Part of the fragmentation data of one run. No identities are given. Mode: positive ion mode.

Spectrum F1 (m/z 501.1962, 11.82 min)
strong (>30%): 188.0941 244.0596 246.0987 285.1223 299.1390 421.2412 501.1991
medium (5-30%): 95.0844 228.9478 256.0595 257.0911 259.1060 271.1082 272.1144 300.1233 313.1544 450.2626 468.2737

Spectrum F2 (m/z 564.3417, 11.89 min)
strong (>30%): 184.0728 564.3433
medium (5-30%): 422.3046 463.3307 519.3229 562.3857
weak (<5%): 104.1065 330.1088 436.2055 464.3353 520.3261 531.3593 536.3494

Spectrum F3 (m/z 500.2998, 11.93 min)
strong (>30%): 95.0849 246.0995 257.0923 271.1066 283.1432 285.1237 299.1394 300.1230 421.2416 450.2639 468.2758 469.2771 498.3227 498.3576
medium (5-30%): 270.0753 318.1346

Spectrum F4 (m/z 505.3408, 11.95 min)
strong (>30%): 505.3423
medium (5-30%): 246.0991 257.0916 271.1071 283.1437 285.1230 299.1387 300.1463
weak (<5%): 244.0599 245.0921 256.0602 259.1066 270.0746 272.1124 282.1121 284.1467 299.1180 313.1547

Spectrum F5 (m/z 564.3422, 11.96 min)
strong (>30%): 184.0726 564.3436
medium (5-30%): 104.1077 422.3062 463.3327 519.3223 562.3859

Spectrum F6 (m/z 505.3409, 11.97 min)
strong (>30%): 505.3420
medium (5-30%): 246.0992 257.0916 271.1071 283.1436 285.1234 299.1386 300.1460
weak (<5%): 245.0916 247.1024 258.0948 259.1071 270.0754 272.1115 284.1467 286.1263 301.1508 313.1544

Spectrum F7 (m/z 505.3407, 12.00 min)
strong (>30%): 505.3423
medium (5-30%): 246.0993 257.0917 271.1072 283.1438 285.1228 299.1389 300.1462
weak (<5%): 245.0919 247.1029 258.0946 259.1069 272.1117 284.1470 286.1263 301.1494 313.1545 381.2170

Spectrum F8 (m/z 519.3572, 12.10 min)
strong (>30%): 519.3577
medium (5-30%): 235.0255 253.0364 260.1154 271.1075 285.1229 297.1587 299.1387 301.0726 314.1621 437.2135 439.2140 440.2173 441.2106 503.3271
weak (<5%): 263.0315 303.0887 313.1535

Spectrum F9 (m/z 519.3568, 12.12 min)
strong (>30%): 519.3586
medium (5-30%): 260.1153 271.1073 285.1238 297.1597 299.1390 314.1618 437.2138 439.2136 440.2179 441.2102 503.3268
weak (<5%): 195.0672 253.0375 301.0728 313.1543 438.2172 492.3215

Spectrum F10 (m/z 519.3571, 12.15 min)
strong (>30%): 519.3588
medium (5-30%): 193.0517 260.1149 271.1078 285.1239 297.1584 299.1389 301.0735 313.1551 314.1622 437.2135 439.2148 440.2178 441.2099 503.3281
weak (<5%): 195.0671 263.0314 492.3229

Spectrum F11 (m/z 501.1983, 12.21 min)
strong (>30%): 246.0989 257.0917 271.1072 283.1434 285.1230 299.1389 300.1463
medium (5-30%): 227.0814 245.0914 247.1015 258.0939 259.1068 272.1120 284.1470 301.1498 313.1539 421.2418 501.1983

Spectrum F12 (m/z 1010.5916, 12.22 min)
strong (>30%): 504.3587 505.3616 548.3480
medium (5-30%): 244.1082 506.3636 549.3508
weak (<5%): 550.3545

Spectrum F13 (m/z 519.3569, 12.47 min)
strong (>30%): 230.0924 437.2144 439.2141 440.2172 441.2097 489.3479 517.3539 519.3577
medium (5-30%): 81.0695 168.0775 187.0858 195.0674 235.0254 245.1277 253.0359 263.0321 301.0719 490.3468

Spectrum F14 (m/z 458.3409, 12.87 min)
strong (>30%): 202.1102 213.1016 227.1178 236.1432 239.1541 241.1340 256.1571 458.3416
medium (5-30%): 109.1007 123.0433 199.0992 210.0900 215.1167 224.1071 228.1227 238.1224 253.1454 255.1494

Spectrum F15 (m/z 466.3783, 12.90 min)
strong (>30%): 81.0698 95.0857 107.0851 109.1009 121.1007 123.0436 123.1162 135.1162 206.1401 217.1332 231.1484 243.1849 245.1657 260.1874 463.2517 463.3600 464.2554 464.3269

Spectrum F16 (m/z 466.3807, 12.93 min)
strong (>30%): 95.0852 109.1011 123.0439 217.1331 231.1485 243.1854 260.1878 463.2516 464.2558 464.3265 466.3849
medium (5-30%): 81.0696 121.1006 123.1166 149.1320 206.1412 245.1643 463.3619

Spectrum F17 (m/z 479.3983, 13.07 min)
strong (>30%): 479.3988
medium (5-30%): 81.0695 219.1485 220.1557 231.1490 245.1640 257.2003 259.1791 274.2039 436.2061 477.3832
weak (<5%): 123.1160 149.0697 160.0742 167.0451 273.1944

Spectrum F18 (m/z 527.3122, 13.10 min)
strong (>30%): 221.0555 267.0612 527.3120
medium (5-30%): 81.0692 175.0498 177.0655 222.0588 223.0700 268.0636 525.3849
weak (<5%): 95.0852 105.0703 148.0393 150.0543 203.0445 249.0512 303.1858 468.3001

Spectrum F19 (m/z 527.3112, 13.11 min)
strong (>30%): 221.0552 267.0608 527.3121
medium (5-30%): 175.0496 177.0653 222.0588 223.0706 249.0502 268.0640 525.3855
weak (<5%): 81.0693 95.0853 105.0697 109.1009 150.0544 203.0449 239.0650 468.3002

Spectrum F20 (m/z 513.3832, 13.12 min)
strong (>30%): 513.3840
medium (5-30%): 89.0422 105.0692 254.1409 265.1331 279.1500 291.1848 293.1650 308.1892 436.2108
weak (<5%): 511.3674

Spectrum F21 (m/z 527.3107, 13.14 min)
strong (>30%): 221.0553 267.0609 527.3113
medium (5-30%): 105.0696 150.0547 175.0500 177.0655 222.0592 223.0706 249.0509 268.0640 525.3855
weak (<5%): 81.0698 95.0854 148.0395 203.0443 468.2991 481.3050

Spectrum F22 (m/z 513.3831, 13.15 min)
strong (>30%): 513.3837
medium (5-30%): 89.0418 95.0850 105.0697 254.1405 265.1326 279.1495 291.1852 293.1657 308.1877 436.2103
weak (<5%): 511.3657

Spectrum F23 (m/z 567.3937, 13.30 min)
strong (>30%): 567.3949
medium (5-30%): 183.0759 184.0728 308.1515 309.1593 310.1664 319.1437 321.1581 333.1593 345.1964 347.1760 362.1978 363.2028 364.2146 533.3569 564.4027 565.3826 565.4329

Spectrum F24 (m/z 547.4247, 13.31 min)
strong (>30%): 515.3998 547.4258
medium (5-30%): 258.1722 271.1794 516.4020 544.4142 545.4138
weak (<5%): 269.1642 272.1837 283.1794 295.1804 296.1875 311.2106 313.1900 323.2127 377.2592 395.2676 517.4081

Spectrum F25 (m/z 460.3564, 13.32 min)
strong (>30%): 460.3569
medium (5-30%): 81.0692 95.0854 109.1007 123.0439 123.1160 135.1164 149.1319 174.1484 200.1059 201.1143 202.9997 226.1221 238.1587 240.1376 254.1532 255.1602 458.4196

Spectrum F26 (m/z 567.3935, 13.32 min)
strong (>30%): 567.3945
medium (5-30%): 183.0750 184.0729 308.1518 309.1592 310.1638 319.1458 321.1591 333.1599 345.1952 347.1748 362.1981 363.2043 364.2132 533.3563 564.4280 565.3835 565.4324

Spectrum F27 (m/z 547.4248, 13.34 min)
strong (>30%): 515.3995 547.4259
medium (5-30%): 258.1723 271.1801 516.4029 544.4142 545.4138
weak (<5%): 269.1633 272.1834 283.1811 295.1806 296.1881 311.2124 313.1910 323.2105 377.2583 395.2686 517.4084

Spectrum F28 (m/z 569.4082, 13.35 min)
strong (>30%): 567.3949 569.4100
medium (5-30%): 105.0700 309.1591 310.1648 319.1445 321.1600 333.1596 335.1758 345.1971 347.1756 347.2114 362.1982 363.2041 364.2147 567.3459

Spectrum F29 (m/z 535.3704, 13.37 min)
strong (>30%): 535.3717
medium (5-30%): 89.0418 276.1286 287.1208 301.1367 313.1736 315.1526 330.1759 533.4104
weak (<5%): 275.1750 283.1803 285.1597 287.1750 288.1245 302.1405 314.1765 329.1682 331.1785

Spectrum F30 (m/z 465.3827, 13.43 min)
strong (>30%): 465.3840
medium (5-30%): 81.0698 95.0850 109.1007 123.0439 123.1159 137.0697 178.0863 185.0591 196.0961 203.1176 205.1328 206.1402 207.1492 245.1650 260.1873 408.3278 463.2513

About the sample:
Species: Ircinia (sponge)
Run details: method: C18 reversed phase, positive ESI, Bruker ImpactII Qq-TOF; material: frozen sponge tissue; setting: Solomon Islands; extract: dichloromethane-methanol (1:1)
Study: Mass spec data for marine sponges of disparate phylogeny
